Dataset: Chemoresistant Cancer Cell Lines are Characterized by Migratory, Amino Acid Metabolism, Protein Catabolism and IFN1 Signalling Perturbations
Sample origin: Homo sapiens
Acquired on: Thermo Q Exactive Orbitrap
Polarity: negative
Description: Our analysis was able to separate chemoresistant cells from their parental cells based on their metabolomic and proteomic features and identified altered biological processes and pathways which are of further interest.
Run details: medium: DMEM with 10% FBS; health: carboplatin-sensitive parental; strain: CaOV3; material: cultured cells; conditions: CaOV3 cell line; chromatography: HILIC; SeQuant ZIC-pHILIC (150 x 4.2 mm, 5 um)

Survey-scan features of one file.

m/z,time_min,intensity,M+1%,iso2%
567.842,7.04,1.3e6,-,-
129.072,7.04,1.3e6,-,-
318.723,7.04,1.1e6,-,-
589.199,7.04,1.1e6,-,-
487.305,7.04,1.1e6,-,-
469.945,7.04,8.4e5,-,-
621.302,7.04,7.3e5,-,-
137.024,7.04,6.8e5,-,-
143.108,7.04,6.0e5,-,-
490.595,7.05,3.8e6,-,-
201.185,7.05,3.3e6,-,-
406.817,7.05,2.1e6,-,-
612.451,7.05,1.4e6,-,-
374.732,7.05,1.3e6,-,-
449.309,7.05,1.2e6,-,-
488.597,7.05,1.1e6,-,-
442.934,7.05,9.1e5,-,-
579.527,7.05,9.0e5,-,-
497.747,7.05,7.6e5,-,-
410.294,7.05,6.8e5,-,-
315.886,7.07,1.7e6,-,-
391.284,7.07,1.3e6,-,-
274.801,7.07,1.2e6,-,-
354.002,7.07,1.2e6,-,-
408.814,7.07,1.1e6,-,-
527.345,7.07,1.1e6,-,-
107.934,7.08,2.2e6,-,-
597.303,7.08,1.6e6,-,-
385.233,7.08,1.0e6,-,-
599.318,7.08,8.2e5,-,-
448.306,7.10,4.1e6,-,-
281.059,7.10,2.7e6,-,-
199.134,7.10,2.3e6,-,-
241.072,7.10,2.1e6,-,-
522.283,7.10,1.4e6,-,-
110.025,7.10,8.8e5,-,-
242.175,7.10,8.4e5,-,-
96.970,7.10,7.8e5,-,-
333.091,7.11,2.5e6,-,-
171.066,7.11,2.4e6,-,-
200.141,7.11,2.1e6,-,-
149.061,7.11,2.0e6,-,-
242.187,7.11,1.5e6,-,-
171.102,7.11,1.1e6,-,-
157.087,7.11,1.0e6,-,-
151.040,7.11,7.7e5,-,-
1031.550,7.13,3.8e6,54,-
279.080,7.13,2.8e6,-,-
253.557,7.13,2.7e6,-,-
255.113,7.13,2.6e6,-,-
464.301,7.13,1.7e6,-,-
241.996,7.14,4.6e6,-,-
508.121,7.14,3.8e6,-,-
165.055,7.14,3.6e6,-,-
305.023,7.14,3.0e6,-,-
195.045,7.14,2.3e6,-,-
208.010,7.14,2.3e6,-,-
372.155,7.14,2.3e6,-,-
273.132,7.14,2.2e6,-,-
203.001,7.14,2.1e6,-,-
1061.156,7.14,2.0e6,-,-
272.124,7.14,1.9e6,-,-
92.067,7.14,9.4e5,-,-
88.263,7.16,5.0e6,-,-
150.989,7.16,4.2e6,-,-
231.589,7.16,4.1e6,-,-
144.012,7.16,4.1e6,-,-
296.082,7.16,3.9e6,-,-
135.045,7.16,3.8e6,-,-
131.021,7.16,3.4e6,-,-
172.040,7.16,3.3e6,-,-
289.119,7.16,3.3e6,-,-
595.174,7.16,3.1e6,-,-
102.064,7.16,3.1e6,-,-
133.087,7.16,2.9e6,-,-
156.066,7.16,2.4e6,-,-
729.084,7.16,2.4e6,-,-
1062.162,7.16,2.4e6,-,-
237.960,7.16,2.0e6,-,-
165.022,7.16,1.9e6,-,-
224.581,7.16,1.8e6,-,-
157.050,7.16,1.7e6,-,-
93.034,7.16,1.5e6,-,-
415.047,7.16,1.4e6,-,-
193.007,7.16,1.4e6,-,-
464.187,7.16,1.1e6,-,-
352.040,7.16,1.1e6,-,-
206.045,7.17,4.4e6,-,-
777.177,7.17,4.1e6,62,-
328.151,7.17,3.7e6,-,-
134.061,7.17,3.2e6,-,-
238.072,7.17,3.0e6,-,-
142.051,7.17,2.6e6,-,-
810.167,7.17,2.4e6,-,-
345.144,7.17,2.3e6,-,-
873.187,7.17,2.2e6,-,-
293.106,7.17,1.3e6,-,-
598.210,7.19,2.7e6,31,-
254.697,7.19,2.3e6,-,-
144.066,7.19,2.1e6,-,-
146.028,7.19,1.4e6,-,-
200.165,7.19,1.3e6,-,-
375.029,7.19,1.3e6,-,-
294.799,7.20,3.6e6,-,-
292.801,7.20,2.0e6,-,-
705.158,7.20,1.8e6,-,-
261.081,7.20,1.2e6,-,-
576.945,7.20,8.2e5,-,-
183.957,7.20,6.7e5,-,-
244.155,7.22,2.2e6,-,-
287.797,7.22,1.2e6,-,-
381.733,7.22,6.7e5,-,-
296.798,7.23,1.3e6,-,-
255.032,7.23,7.1e5,-,-
96.969,7.23,6.4e5,-,-
306.155,7.25,3.1e6,16,-
557.089,7.25,1.3e6,32,-
820.569,7.25,1.2e6,-,-
101.024,7.25,8.2e5,-,-
125.035,7.26,3.0e6,-,-
637.130,7.26,2.4e6,30,18
792.538,7.26,7.1e5,-,-
119.017,7.26,6.9e5,-,-
227.103,7.28,2.0e6,-,-
302.978,7.29,1.6e6,37,-
547.487,7.29,1.6e6,-,-
548.488,7.29,1.1e6,-,-
365.658,7.29,7.4e5,-,-
121.913,7.29,7.1e5,-,-
846.584,7.29,6.8e5,-,-
87.045,7.31,4.3e6,-,-
1095.984,7.31,1.2e6,-,-
252.087,7.31,1.2e6,-,-
226.582,7.31,7.4e5,-,-
364.992,7.31,7.0e5,86,-
821.573,7.31,6.2e5,-,-
379.141,7.31,5.8e5,-,-
298.155,7.32,2.3e6,19,-
909.228,7.32,1.9e6,42,30
1096.987,7.32,1.6e6,78,71
189.068,7.32,1.3e6,20,-
242.012,7.32,8.4e5,-,-
378.129,7.32,8.3e5,-,-
546.486,7.32,7.9e5,-,-
271.519,7.32,6.3e5,-,-
685.256,7.32,6.2e5,41,-
258.511,7.34,3.4e6,-,-
547.989,7.34,2.0e6,50,-
272.017,7.34,1.7e6,33,-
543.043,7.34,1.0e6,35,63
476.092,7.34,7.4e5,-,-
1035.067,7.34,7.0e5,-,-
470.026,7.35,3.5e6,40,57
125.024,7.35,1.4e6,-,-
549.488,7.35,7.9e5,-,-
438.054,7.35,7.7e5,-,-
806.219,7.35,7.3e5,-,-
205.001,7.35,6.0e5,-,-
258.091,7.35,5.9e5,-,-
204.996,7.35,5.8e5,-,-
271.018,7.37,2.7e6,-,-
457.110,7.37,2.4e6,-,-
301.979,7.37,1.6e6,-,-
167.531,7.37,1.4e6,-,-
546.989,7.37,1.1e6,-,-
606.961,7.37,1.0e6,44,-
342.146,7.37,9.4e5,25,-
257.009,7.37,7.9e5,-,-
603.956,7.37,6.6e5,-,-
1093.981,7.37,6.5e5,-,-
364.325,7.37,6.2e5,-,-
303.977,7.37,5.9e5,-,-
1094.987,7.38,1.1e6,-,-
228.551,7.38,6.5e5,-,-
517.105,7.38,6.4e5,-,-
604.964,7.40,8.8e5,-,-
605.957,7.40,7.3e5,-,-
424.091,7.41,1.4e6,25,-
657.316,7.46,3.8e6,38,14
292.801,7.47,1.8e6,-,-
579.950,7.47,1.1e6,-,-
383.731,7.47,1.0e6,-,-
883.483,7.47,7.7e5,55,22
578.945,7.49,1.0e6,-,-
372.733,7.49,9.6e5,-,-
385.730,7.49,6.1e5,-,-
89.024,7.50,2.9e6,5,-
283.801,7.50,2.8e6,-,-
376.729,7.50,1.2e6,-,-
303.765,7.52,4.2e6,3,59
285.799,7.52,3.6e6,4,45
105.936,7.52,3.6e6,-,-
392.697,7.52,1.7e6,-,-
394.695,7.52,1.6e6,-,-
374.731,7.52,1.5e6,-,-
577.952,7.52,1.1e6,-,-
390.699,7.52,9.5e5,-,-
483.628,7.52,9.1e5,-,-
463.664,7.52,6.4e5,-,-
465.662,7.52,6.2e5,-,-
218.828,7.52,5.8e5,-,-
301.767,7.53,2.6e6,-,-
157.991,7.53,1.1e6,-,-
307.761,7.53,9.3e5,-,-
481.629,7.53,9.0e5,-,-
396.693,7.53,6.4e5,-,-
152.035,7.53,5.7e5,-,-
492.593,7.55,1.3e6,-,-
138.056,7.55,1.2e6,-,-
494.592,7.55,7.9e5,-,-
652.492,7.55,7.6e5,-,-
581.526,7.55,6.2e5,-,-
563.560,7.57,1.7e6,-,-
561.562,7.57,1.4e6,-,-
490.596,7.57,9.7e5,-,-
208.884,7.57,6.2e5,-,-
654.490,7.57,6.0e5,-,-
210.882,7.57,6.0e5,-,-
487.305,7.57,5.7e5,34,-
267.090,7.61,2.0e6,14,-
133.042,7.61,1.2e6,-,-
188.056,7.61,6.6e5,-,-
565.558,7.63,1.4e6,-,-
199.170,7.63,7.9e5,-,-
194.045,7.63,6.1e5,-,-
217.850,7.64,5.9e5,-,-
476.626,7.66,2.9e6,-,-
137.035,7.66,1.1e6,-,-
219.848,7.66,6.1e5,-,-
248.023,7.69,1.7e6,9,-
89.024,7.70,2.9e6,-,-
85.029,7.70,9.2e5,-,-
367.729,7.70,5.9e5,-,-
395.163,7.70,5.8e5,-,-
247.999,7.72,1.4e6,-,-
308.780,7.72,5.5e5,-,-
265.965,7.73,1.4e6,-,-
175.047,7.73,6.7e5,22,-
520.175,7.75,1.2e6,36,-
345.126,7.76,3.4e6,22,-
401.663,7.76,2.8e6,-,-
337.140,7.76,1.5e6,-,-
267.962,7.76,1.1e6,-,-
281.087,7.76,7.0e5,-,-
144.030,7.78,1.6e6,-,-
344.129,7.78,8.5e5,-,-
122.061,7.78,8.3e5,-,-
256.999,7.78,7.5e5,-,-
413.023,7.78,6.7e5,-,-
176.056,7.79,1.6e6,-,-
204.033,7.79,1.5e6,-,-
249.997,7.79,6.5e5,-,-
614.391,7.81,8.8e5,35,-
399.213,7.81,8.5e5,-,-
220.108,7.81,8.5e5,-,-
353.098,7.81,6.6e5,-,-
168.081,7.81,6.1e5,-,-
248.997,7.82,1.2e6,-,-
675.388,7.82,1.1e6,41,-
255.088,7.85,4.3e6,14,-
204.087,7.85,1.8e6,-,-
186.150,7.87,4.1e6,12,-
613.388,7.87,2.3e6,-,-
582.248,7.87,7.9e5,33,-
87.045,7.88,4.2e6,-,-
160.098,7.88,2.1e6,10,-
567.556,7.88,5.5e5,-,-
514.324,7.90,3.7e6,-,-
403.661,7.90,2.9e6,-,-
405.659,7.90,1.6e6,-,-
399.665,7.90,1.4e6,-,-
248.150,7.90,1.2e6,-,-
239.094,7.90,7.6e5,22,-
89.024,7.91,3.2e6,-,-
178.047,7.91,9.3e5,-,-
523.286,7.91,8.8e5,29,-
100.040,7.94,7.5e5,-,-
89.024,7.97,3.4e6,-,-
133.991,7.97,2.2e6,-,-
515.327,7.97,1.1e6,-,-
478.623,7.97,1.0e6,-,-
384.700,7.97,6.9e5,-,-
225.571,7.97,5.6e5,-,-
479.196,7.99,4.6e6,27,9
203.002,8.02,3.7e6,-,-
96.935,8.02,1.5e6,-,-
655.337,8.02,9.6e5,31,-
89.024,8.03,3.1e6,-,-
587.201,8.05,5.9e5,-,-
103.040,8.08,2.6e6,-,-
252.087,8.11,2.5e6,-,-
125.035,8.11,5.8e5,-,-
333.091,8.12,5.5e5,-,-
164.035,8.14,1.5e6,-,-
330.146,8.16,5.9e5,-,-
192.033,8.16,5.5e5,-,-
154.014,8.19,2.2e6,9,-
408.123,8.19,2.1e6,27,-
203.558,8.19,1.5e6,-,-
234.761,8.19,1.1e6,-,-
472.629,8.20,5.1e6,-,-
470.631,8.20,1.9e6,-,-
232.764,8.20,1.4e6,-,-
162.023,8.20,6.5e5,-,-
98.934,8.22,8.4e5,-,-
211.061,8.23,1.4e6,16,-
158.046,8.23,7.4e5,-,-
230.766,8.26,8.3e5,-,-
114.901,8.28,4.0e6,-,-
186.040,8.28,1.5e6,-,-
228.549,8.28,7.7e5,28,-
458.105,8.29,5.7e5,-,-
188.035,8.31,1.4e6,-,-
297.766,8.32,7.0e5,-,-
161.045,8.34,1.5e6,-,-
218.067,8.35,2.5e6,-,-
437.179,8.35,6.3e5,-,-
116.899,8.40,2.7e6,-,-
136.863,8.40,2.2e6,-,-
300.758,8.40,9.2e5,-,-
398.144,8.40,6.8e5,29,-
231.123,8.41,5.6e5,-,-
89.024,8.43,3.8e6,-,-
355.135,8.43,7.3e5,-,-
585.286,8.44,1.1e6,42,-
118.897,8.44,8.0e5,-,-
189.864,8.46,1.7e6,-,-
291.098,8.46,1.7e6,23,-
389.691,8.46,1.2e6,-,-
354.061,8.46,6.9e5,-,-
386.698,8.46,6.0e5,-,-
619.271,8.49,1.0e6,-,-
206.836,8.49,7.6e5,-,-
160.061,8.50,1.7e6,-,-
181.017,8.50,1.1e6,-,-
218.563,8.52,2.1e6,22,-
249.062,8.52,7.5e5,-,-
88.040,8.52,6.7e5,-,-
438.133,8.56,1.9e6,31,-
316.001,8.56,1.5e6,13,77
445.199,8.56,1.5e6,-,-
303.109,8.56,7.1e5,-,-
389.090,8.56,5.5e5,-,-
94.980,8.58,1.3e6,-,-
259.119,8.58,1.2e6,-,-
209.827,8.59,3.4e6,-,-
278.797,8.59,2.0e6,-,-
240.085,8.59,7.0e5,-,-
511.249,8.61,3.4e6,30,14
545.234,8.61,1.5e6,28,-
88.040,8.62,9.9e5,-,-
218.125,8.64,1.4e6,-,-
146.082,8.64,1.2e6,-,-
256.093,8.64,5.4e5,-,-
218.120,8.65,1.1e6,-,-
220.109,8.65,1.1e6,-,-
406.932,8.65,6.3e5,-,-
132.012,8.67,4.9e6,-,-
267.090,8.67,7.7e5,-,-
244.099,8.70,7.6e5,-,-
293.770,8.70,7.1e5,-,-
473.833,8.71,1.1e6,-,-
365.731,8.71,8.3e5,-,-
382.903,8.71,6.6e5,-,-
471.836,8.73,7.8e5,-,-
255.873,8.73,7.1e5,-,-
407.008,8.73,7.1e5,-,-
344.806,8.73,6.4e5,-,-
89.024,8.75,4.3e6,-,-
196.072,8.75,3.8e6,10,-
479.159,8.75,1.1e6,-,-
276.799,8.76,4.2e6,-,-
239.076,8.76,1.0e6,40,-
475.831,8.76,8.9e5,-,-
405.010,8.76,8.2e5,-,-
175.941,8.76,6.0e5,-,-
204.087,8.76,5.5e5,-,-
628.863,8.78,9.7e5,-,-
273.839,8.78,7.6e5,-,-
354.101,8.78,7.0e5,-,-
415.021,8.79,1.1e6,-,-
307.170,8.79,8.5e5,-,-
275.837,8.79,6.4e5,-,-
273.124,8.81,2.4e6,24,-
384.901,8.81,6.7e5,-,-
257.871,8.81,5.8e5,-,-
413.023,8.82,2.2e6,-,-
117.034,8.82,2.2e6,-,-
537.932,8.82,1.2e6,25,-
541.928,8.82,8.3e5,-,-
369.033,8.82,7.7e5,-,-
626.864,8.82,6.4e5,-,-
644.248,8.84,4.3e6,-,-
539.930,8.84,1.9e6,-,-
373.083,8.84,1.4e6,18,-
188.063,8.84,1.2e6,-,-
137.072,8.84,1.1e6,-,-
153.052,8.84,1.0e6,-,-
721.143,8.84,5.8e5,-,-
630.861,8.85,6.7e5,-,-
